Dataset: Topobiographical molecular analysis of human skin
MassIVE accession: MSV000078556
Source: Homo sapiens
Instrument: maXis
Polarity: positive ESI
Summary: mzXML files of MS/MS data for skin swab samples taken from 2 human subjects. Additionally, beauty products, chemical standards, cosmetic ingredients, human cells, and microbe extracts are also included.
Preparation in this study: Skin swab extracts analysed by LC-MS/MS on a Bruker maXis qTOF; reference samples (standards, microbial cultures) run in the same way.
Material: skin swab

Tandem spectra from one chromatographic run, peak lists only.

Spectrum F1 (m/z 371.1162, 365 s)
371.113   53
369.154   7
369.121   22
368.425   11
368.351   9
368.140   8
341.190   7
310.097   10
309.097   9
294.306   7
279.025   7
275.110   7
237.009   7
230.992   7
218.993   8
212.987   6
211.130   7
209.026   9
164.079   20
164.008   6
163.076   100
105.034   86

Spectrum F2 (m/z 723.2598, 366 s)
721.462   4
697.621   3
569.675   3
515.296   3
473.057   3
471.170   3
416.737   3
403.120   3
383.112   11
382.114   22
381.108   100
379.150   3
365.139   4
289.209   3
286.685   3
284.325   5
227.197   3
227.134   3
225.110   3
184.075   3
176.141   3
95.086   3

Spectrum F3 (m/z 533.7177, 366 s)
521.152   5
504.141   8
503.140   27
417.125   2
401.116   3
400.117   3
399.111   14
381.101   10
363.132   13
362.127   100
362.069   3
361.358   2
359.079   5
319.044   4
253.020   2
240.084   2
200.061   2
197.010   3
164.079   5
163.075   16
124.084   2
105.034   10

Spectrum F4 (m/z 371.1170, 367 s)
371.115   100
369.142   7
369.114   8
366.322   7
335.335   8
326.342   7
324.329   9
309.097   20
293.038   12
255.015   14
251.031   6
238.014   8
226.985   7
223.006   6
209.112   6
207.036   8
194.114   7
164.079   10
163.076   89
148.988   7
125.090   7
105.034   81

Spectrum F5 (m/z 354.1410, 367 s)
354.140   100
352.279   6
337.282   7
333.685   8
319.884   7
310.302   8
305.138   10
303.065   7
293.989   7
293.118   8
286.056   8
265.054   7
263.091   6
227.179   7
200.047   7
170.002   9
163.076   19
127.072   7
107.036   7
105.034   38

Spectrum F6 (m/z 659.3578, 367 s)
481.187   9
435.674   10
434.733   8
432.216   8
366.137   14
365.238   9
365.135   100
347.028   9
343.168   9
317.207   11
243.141   8
240.143   8
229.125   8
227.122   8
223.051   8
211.078   9
207.136   9
195.115   8
163.071   8
161.093   8
145.109   8
105.034   9

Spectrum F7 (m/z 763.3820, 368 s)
761.219   4
633.349   3
615.825   4
596.743   3
588.853   3
437.084   5
436.094   6
423.234   3
423.088   4
422.237   24
421.233   100
417.326   3
417.078   4
366.137   4
365.136   33
321.141   4
284.328   3
228.193   3
221.057   4
153.090   3
115.076   3
105.033   4

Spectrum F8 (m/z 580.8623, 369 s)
580.858   66
578.976   7
578.887   48
578.383   44
577.317   9
573.343   8
572.821   8
572.352   16
570.892   12
570.370   18
570.302   8
569.890   17
365.138   10
360.225   8
228.206   14
227.200   100
211.138   9
173.077   8
147.114   9
129.052   7
123.121   8
121.067   8

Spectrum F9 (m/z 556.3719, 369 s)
556.371   100
554.348   10
550.833   10
550.336   25
549.365   10
548.355   8
547.852   26
547.805   10
540.375   9
368.147   8
347.176   7
327.676   7
228.203   19
227.201   76
183.177   7
165.141   8
153.093   7
151.116   7
133.086   15
113.061   7
95.051   8
91.056   11

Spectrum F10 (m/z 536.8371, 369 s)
536.835   65
535.320   6
534.858   24
534.355   50
529.340   7
528.820   15
528.322   25
526.851   12
526.340   17
525.847   16
523.278   6
483.104   5
454.705   5
437.239   5
432.270   5
404.206   5
326.148   5
296.148   5
228.203   34
227.201   100
197.133   4
99.042   6

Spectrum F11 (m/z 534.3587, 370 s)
534.354   81
531.845   5
531.357   16
528.815   14
528.321   19
526.847   7
526.344   24
525.843   46
516.854   5
511.543   5
499.349   6
391.186   7
384.752   5
337.717   6
267.158   7
247.200   6
238.101   6
228.206   12
227.201   100
134.089   6
99.044   5
97.101   5

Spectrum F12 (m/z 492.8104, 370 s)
492.808   51
490.833   10
490.530   2
490.329   21
485.293   3
484.797   11
484.293   29
483.324   5
482.824   5
482.315   12
481.814   30
466.989   2
455.286   3
438.226   3
327.201   3
287.152   3
263.141   4
228.204   18
227.201   100
177.112   4
139.059   2
133.086   6

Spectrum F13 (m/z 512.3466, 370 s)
512.343   51
507.305   5
506.811   8
506.308   23
505.830   7
505.334   5
504.834   8
504.331   24
503.832   28
481.322   4
457.384   5
435.232   4
362.754   6
347.176   5
341.230   6
277.097   4
228.205   26
227.201   100
171.121   5
159.121   4
133.086   10
111.046   6

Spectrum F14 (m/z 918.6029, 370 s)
918.598   96
901.566   7
789.989   43
678.976   8
677.975   41
657.964   6
565.961   19
545.956   7
454.933   10
453.949   15
451.952   6
433.943   9
431.948   9
342.919   6
341.935   10
321.930   30
250.911   9
247.931   16
229.922   9
228.204   22
227.201   100
175.990   7

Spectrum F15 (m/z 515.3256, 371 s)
515.323   42
513.357   12
512.844   18
512.348   53
507.314   20
506.806   13
506.305   16
504.341   21
503.829   20
486.308   8
481.351   12
391.203   11
384.698   9
311.267   12
298.716   8
247.135   9
243.150   8
229.173   9
228.207   26
227.199   100
177.111   8
175.116   10

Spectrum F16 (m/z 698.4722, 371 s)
698.467   47
683.434   4
682.442   8
681.438   22
637.421   4
566.813   3
548.610   3
401.175   4
400.184   3
399.180   16
323.225   3
228.204   18
227.200   100
213.160   3
163.081   3
155.073   3
123.114   3
111.108   3
109.069   3
107.075   3
105.034   3
93.070   3

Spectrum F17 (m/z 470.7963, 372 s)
470.795   35
468.826   12
463.279   14
462.777   11
462.390   6
462.282   25
459.804   13
430.152   6
423.228   6
348.155   6
347.173   9
321.187   6
274.135   6
248.064   6
235.199   6
229.210   13
228.203   13
227.199   100
194.069   6
153.043   5
151.077   5
103.023   9

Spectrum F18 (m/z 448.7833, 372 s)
448.780   39
447.267   19
440.774   22
440.270   87
437.792   15
437.444   11
429.286   10
427.151   14
411.123   12
371.239   11
349.183   11
329.218   9
258.127   10
228.229   11
228.202   37
227.199   100
225.060   9
183.181   11
177.113   9
157.099   10
141.165   10
111.041   9

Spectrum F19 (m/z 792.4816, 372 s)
792.479   100
790.957   4
790.323   3
788.552   6
772.508   4
704.425   3
659.384   5
591.299   12
489.294   3
445.259   3
438.155   3
355.276   3
350.295   3
349.131   3
340.114   3
296.976   3
243.144   3
228.206   5
227.197   3
171.114   3
134.089   3
89.060   3

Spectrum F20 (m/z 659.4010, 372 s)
659.394   100
653.969   5
647.047   4
643.507   4
638.417   5
551.165   4
473.767   4
471.347   4
388.262   4
365.135   10
351.181   4
329.207   4
302.826   5
255.219   4
228.206   8
227.199   7
225.119   4
181.064   4
157.999   4
136.118   4
133.080   4
89.062   4

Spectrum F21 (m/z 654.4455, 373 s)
654.441   42
639.422   12
638.420   17
637.417   41
613.346   6
487.324   6
431.733   7
429.299   6
370.221   6
343.217   9
337.168   11
294.180   5
255.228   8
228.203   14
227.749   6
227.200   100
222.128   11
207.047   6
139.073   6
133.084   6
125.058   9
109.028   6

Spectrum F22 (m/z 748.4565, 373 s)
748.454   100
746.377   9
744.517   7
740.496   6
660.386   7
565.824   6
548.265   7
547.275   6
522.206   6
465.272   6
415.184   6
385.209   7
347.224   9
335.124   6
297.241   7
280.142   6
273.185   6
256.240   6
228.198   7
227.202   5
227.118   6
225.081   6

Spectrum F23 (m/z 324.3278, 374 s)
324.327   100
318.304   5
309.291   4
309.243   5
308.226   4
304.291   5
300.199   4
285.278   11
277.185   4
264.232   4
263.241   4
247.247   4
245.223   5
240.161   4
239.137   5
183.173   4
153.161   4
152.024   5
131.004   6
125.132   4
109.101   4
107.086   5

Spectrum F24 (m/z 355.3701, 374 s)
355.367   100
353.352   14
338.341   14
332.150   7
325.330   15
324.326   43
308.139   7
295.290   6
295.175   6
277.758   6
273.162   6
265.138   7
225.193   6
217.085   7
198.036   6
182.136   7
173.986   7
170.096   8
155.124   7
147.115   6
119.088   6
113.074   6

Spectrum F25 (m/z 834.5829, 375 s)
834.578   90
833.002   5
831.545   5
830.545   4
829.056   5
817.550   7
802.972   5
763.025   5
726.357   4
676.805   4
271.223   8
261.129   5
255.231   8
253.077   4
228.203   20
227.201   100
227.131   4
219.130   5
217.161   4
175.145   5
160.990   4
133.090   5

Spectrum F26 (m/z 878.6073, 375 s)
878.601   100
874.480   8
866.069   8
863.567   9
862.597   16
861.563   17
843.476   11
531.254   10
527.339   8
471.334   8
461.245   8
450.902   8
419.249   8
402.992   8
385.379   11
376.255   8
298.901   8
255.236   8
228.205   19
227.200   92
177.110   8
133.086   12

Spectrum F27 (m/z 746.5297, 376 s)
746.527   100
744.540   7
731.508   4
730.507   10
729.498   10
671.890   4
589.230   3
434.733   4
403.322   4
283.266   4
265.165   7
255.231   8
249.151   4
239.189   3
228.205   16
227.201   92
226.123   3
221.140   4
167.137   3
133.086   8
116.109   3
95.088   3

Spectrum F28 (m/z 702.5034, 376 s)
702.499   100
700.398   4
687.473   5
686.475   10
685.476   21
594.032   3
575.751   4
560.700   3
361.184   3
360.290   3
359.279   6
301.081   3
256.244   4
255.230   6
229.206   4
228.203   12
227.201   92
223.170   3
146.100   3
133.081   4
132.080   3
124.106   3

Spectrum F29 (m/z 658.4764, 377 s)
658.474   98
656.499   7
656.441   5
654.061   3
643.452   3
642.450   14
641.446   19
619.400   4
535.387   3
384.211   3
383.204   5
359.282   9
271.228   2
255.228   7
228.203   11
227.201   100
225.197   3
223.142   3
221.141   3
177.108   3
157.121   4
133.086   7

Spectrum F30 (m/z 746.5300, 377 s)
746.525   100
744.444   12
738.453   9
729.497   21
465.160   9
385.221   7
305.159   9
261.261   8
261.129   8
256.229   8
255.228   21
253.030   7
228.203   19
227.202   79
222.096   8
221.134   8
213.125   7
205.013   7
188.106   9
178.117   10
177.116   7
171.119   7

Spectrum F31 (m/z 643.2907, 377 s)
641.446   10
627.471   11
437.186   9
429.373   9
368.109   7
367.117   7
366.139   19
365.136   100
349.140   8
318.212   8
283.170   6
256.243   11
255.232   20
228.205   24
227.235   10
227.200   90
221.145   6
212.220   6
195.137   6
177.111   14
133.086   23
117.092   6

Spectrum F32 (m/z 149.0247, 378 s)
149.024   100
134.885   2
131.950   2
123.967   2
123.032   2
122.031   2
121.030   22
105.034   4
87.092   3

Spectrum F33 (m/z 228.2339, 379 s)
228.232   100
225.060   4
210.154   5
209.147   5
204.964   4
185.928   4
181.950   5
174.139   6
171.973   4
167.032   5
165.092   5
165.028   5
163.942   4
155.062   5
145.931   5
143.094   4
128.955   5
128.064   4
126.044   5
118.002   6
102.091   5

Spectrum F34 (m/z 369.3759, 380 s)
345.209   7
327.199   8
326.332   8
325.329   25
324.325   100

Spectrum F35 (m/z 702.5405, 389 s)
702.536   100
700.520   22
700.133   6
686.515   13
685.504   25
667.450   6
661.853   6
639.373   6
514.285   7
509.318   6
395.231   6
365.132   9
298.166   6
284.170   6
283.151   6
281.248   6
263.083   6
255.234   6
241.213   6
227.128   7
207.116   6
183.211   7

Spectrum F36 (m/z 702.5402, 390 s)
702.534   100
700.516   15
686.513   6
685.510   16
683.490   4
649.295   5
617.188   4
604.339   4
531.332   5
486.247   5
485.291   6
353.205   5
321.251   5
315.288   4
313.280   4
309.187   4
282.249   4
233.064   4
221.136   5
220.133   4
177.114   7
133.091   9

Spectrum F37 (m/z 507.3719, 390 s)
507.371   100
505.863   44
502.325   8
501.332   12
500.350   8
499.857   10
499.363   24
498.857   39
429.326   13
414.765   11
406.756   11
406.252   8
333.194   8
317.704   9
245.067   7
221.138   10
199.129   7
177.115   11
133.974   7
133.086   21
109.103   9
102.067   6

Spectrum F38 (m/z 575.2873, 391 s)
575.283   100
573.399   3
565.342   2
555.448   2
495.324   5
494.307   5
491.340   2
471.327   5
456.335   3
455.333   6
411.310   3
407.271   4
243.120   2
239.086   3
221.126   2
221.076   3
195.064   2
193.081   3
163.076   2
151.035   3
142.939   9
133.086   3

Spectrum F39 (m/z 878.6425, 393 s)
878.639   100
876.621   11
875.427   5
862.602   10
861.621   6
737.939   4
730.328   4
692.694   4
599.471   3
594.323   3
449.228   4
355.231   3
334.212   4
327.208   4
315.284   3
309.197   3
305.159   3
285.173   4
257.084   4
227.051   3
221.144   3
133.085   4

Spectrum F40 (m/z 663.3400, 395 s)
663.335   100
660.517   10
659.503   7
643.493   2
563.405   3
562.397   4
559.386   3
546.393   2
545.391   3
544.390   9
543.385   24
499.358   3
365.126   2
331.174   3
283.115   4
275.194   3
240.090   3
239.086   3
195.056   3
174.107   2
142.941   7
133.087   4

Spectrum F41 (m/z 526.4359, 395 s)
526.432   88
524.424   4
511.415   13
510.412   30
509.404   100
507.372   11
428.269   9
328.204   12
327.201   23
316.286   6
315.288   10
283.178   4
272.262   5
271.263   7
255.203   4
239.148   7
227.131   5
221.141   10
188.108   5
177.113   11
176.811   4
133.086   14

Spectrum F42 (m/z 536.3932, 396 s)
536.392   100
533.471   5
533.388   5
531.368   5
530.866   11
530.354   11
528.880   6
528.381   26
528.298   6
527.878   25
525.294   4
490.755   5
436.773   6
428.264   4
406.243   4
333.191   8
289.155   4
275.275   4
265.086   5
209.106   4
177.116   5
133.085   16

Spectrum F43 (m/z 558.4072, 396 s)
558.403   73
556.441   100
552.866   11
552.372   5
550.891   4
550.392   7
549.888   9
540.419   5
539.411   11
459.277   4
458.776   4
430.284   4
399.363   5
343.220   4
321.176   4
315.296   4
221.140   6
216.177   4
177.110   12
140.031   4
133.087   20
117.090   5

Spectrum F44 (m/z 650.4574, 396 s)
650.454   100
648.345   4
647.831   4
647.499   5
646.509   7
640.424   6
630.477   5
607.329   4
525.341   4
520.349   5
439.717   4
337.103   5
312.190   4
305.152   4
289.158   4
283.270   6
221.134   4
170.199   4
164.067   5
163.111   4
153.048   4
146.096   4

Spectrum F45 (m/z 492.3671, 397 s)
492.362   100
489.371   9
487.337   6
486.829   14
486.325   30
485.343   7
484.855   10
484.353   30
483.849   80
475.337   6
450.294   7
395.728   8
395.224   10
393.759   6
393.253   8
392.747   15
384.741   6
384.233   8
298.743   5
254.143   6
177.110   12
133.086   6

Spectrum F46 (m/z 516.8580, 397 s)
516.854   100
514.880   50
514.418   12
514.378   97
513.418   14
509.342   6
508.839   21
508.341   25
506.868   6
506.365   35
505.863   61
496.397   6
417.746   6
417.246   6
415.265   8
414.763   20
406.249   10
320.754   7
265.164   7
243.151   12
183.211   10
133.088   30

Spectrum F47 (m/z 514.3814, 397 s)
514.376   34
512.415   100
511.287   2
509.333   3
508.845   5
508.340   8
506.867   5
506.365   13
505.860   21
497.394   2
496.392   8
495.390   26
417.238   4
415.259   3
414.762   3
407.246   2
327.203   3
301.272   2
257.245   2
221.134   3
177.113   2
133.087   10

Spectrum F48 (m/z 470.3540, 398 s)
470.349   33
468.389   100
465.321   4
464.817   7
464.313   16
463.336   5
462.838   8
462.342   15
461.839   37
453.368   6
452.366   26
451.363   77
373.709   4
373.213   6
371.235   6
370.742   7
301.279   3
283.174   5
232.130   3
177.111   4
133.086   13
124.081   3

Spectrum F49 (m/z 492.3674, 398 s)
492.363   100
489.363   9
489.319   12
487.339   8
486.830   21
486.327   26
484.848   22
484.353   43
483.850   77
475.344   9
443.823   10
395.726   8
393.249   10
392.748   8
384.231   8
327.202   16
265.166   8
254.147   8
243.153   8
221.138   10
177.115   8
133.087   17

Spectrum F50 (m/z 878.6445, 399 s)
878.641   100
863.620   2
862.617   2
861.611   13
812.833   2
795.541   2
783.544   3
782.532   4
781.529   11
777.576   2
651.937   2
649.351   2
641.763   2
492.267   2
462.835   2
383.198   2
333.300   2
283.264   2
237.124   2
221.136   2
191.021   1
133.087   2

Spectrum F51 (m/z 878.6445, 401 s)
878.640   100
876.526   3
874.527   2
862.617   5
861.619   8
795.560   3
779.384   3
722.787   2
569.302   3
563.207   3
400.335   2
333.198   2
326.166   2
319.174   3
315.279   4
283.261   4
267.172   3
265.161   3
231.080   2
177.113   2
133.087   8
117.094   2

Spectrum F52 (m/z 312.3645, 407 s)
312.363   100
310.797   1
275.245   2
265.248   1
239.236   3
213.145   1
212.240   1
201.168   2
149.062   4
137.138   2
135.116   1
112.082   1
111.116   1
95.088   2

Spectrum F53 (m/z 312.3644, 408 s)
312.363   100
297.239   2
293.219   1
260.256   1
257.227   1
239.233   1
229.188   1
227.006   1
201.165   1
155.178   1
153.031   1
152.898   1
149.094   1
149.062   2
137.131   1
137.047   1
135.116   1
105.069   1
105.039   1
99.992   1
97.101   1
95.086   1

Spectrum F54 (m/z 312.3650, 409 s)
312.363   100
310.347   1
308.771   1
293.127   1
273.099   1
271.262   1
255.817   1
247.247   1
246.151   1
234.115   1
233.194   1
167.111   1
156.116   1
155.084   1
151.109   1
149.059   1
147.115   1
135.037   1
114.878   1
105.037   1

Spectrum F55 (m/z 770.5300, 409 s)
770.528   79
768.499   6
767.490   7
764.457   6
763.469   13
761.504   7
760.993   8
755.500   8
754.503   13
753.500   22
550.263   10
393.218   6
319.202   9
287.145   7
284.266   6
283.262   33
256.235   39
255.232   100
177.111   8
129.054   6
99.046   6
95.087   9

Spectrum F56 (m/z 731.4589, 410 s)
731.456   100
728.453   9
727.521   6
719.485   7
616.747   5
598.473   5
547.350   8
503.256   5
488.308   5
419.215   6
305.168   5
283.262   20
256.235   15
188.119   5
177.113   8
170.088   5
142.954   5
137.099   5
133.084   5
131.079   5
127.152   5
125.020   5

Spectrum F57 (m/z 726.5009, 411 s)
726.497   72
724.463   13
724.422   11
719.955   32
719.449   27
717.973   14
717.471   18
716.969   12
715.956   11
712.478   15
710.474   44
709.468   46
708.452   17
481.263   14
405.346   10
284.268   20
283.263   92
256.239   12
255.232   100
217.101   11
177.113   12
171.130   11

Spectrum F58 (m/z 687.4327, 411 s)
687.428   100
685.509   8
685.355   7
675.926   9
675.422   7
670.434   6
667.455   7
536.320   6
352.333   6
349.238   6
311.137   6
284.262   9
283.264   20
271.262   7
266.168   6
230.116   6
227.131   6
221.141   10
177.110   6
171.137   6
133.086   10
99.050   7

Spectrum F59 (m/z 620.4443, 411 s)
620.442   100
569.325   4
479.272   4
464.834   5
399.309   5
371.228   4
363.212   5
351.110   4
347.198   5
321.247   5
312.271   6
310.284   6
284.269   7
283.261   20
279.078   4
267.942   4
262.110   4
255.232   6
255.159   5
163.075   8
133.086   7
105.032   5

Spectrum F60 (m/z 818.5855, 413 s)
818.582   71
816.508   11
816.011   12
815.525   9
808.500   9
807.506   8
806.022   7
802.565   8
670.417   6
666.372   6
623.387   6
501.251   8
365.133   10
309.278   7
301.202   6
284.267   8
283.262   51
265.163   9
256.236   16
255.233   100
177.117   7
109.064   7

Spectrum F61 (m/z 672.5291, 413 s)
672.526   100
670.433   12
655.491   11
639.423   7
525.277   7
495.169   8
405.322   8
355.208   7
349.262   8
283.262   17
239.179   6
233.170   6
231.197   18
227.104   6
174.158   7
173.153   11
173.124   8
159.141   8
134.064   6
125.094   6
116.117   8
115.112   6

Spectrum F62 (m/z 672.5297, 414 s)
672.524   100
657.510   6
656.513   6
655.500   23
355.726   5
349.261   8
347.278   5
291.213   5
289.232   13
283.264   9
233.195   6
233.175   18
232.203   8
231.196   37
199.123   5
177.113   7
175.130   8
174.156   10
173.154   34
159.139   5
116.087   5
115.112   19

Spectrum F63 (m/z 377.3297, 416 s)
377.331   35
374.783   7
353.767   7
328.086   7
311.256   5
253.089   6
227.236   6
227.203   8
221.160   7
219.213   7
197.125   6
196.128   24
195.123   100
184.213   7
183.210   6
177.115   16
163.083   7
151.099   7
133.085   60
121.034   7
119.086   7
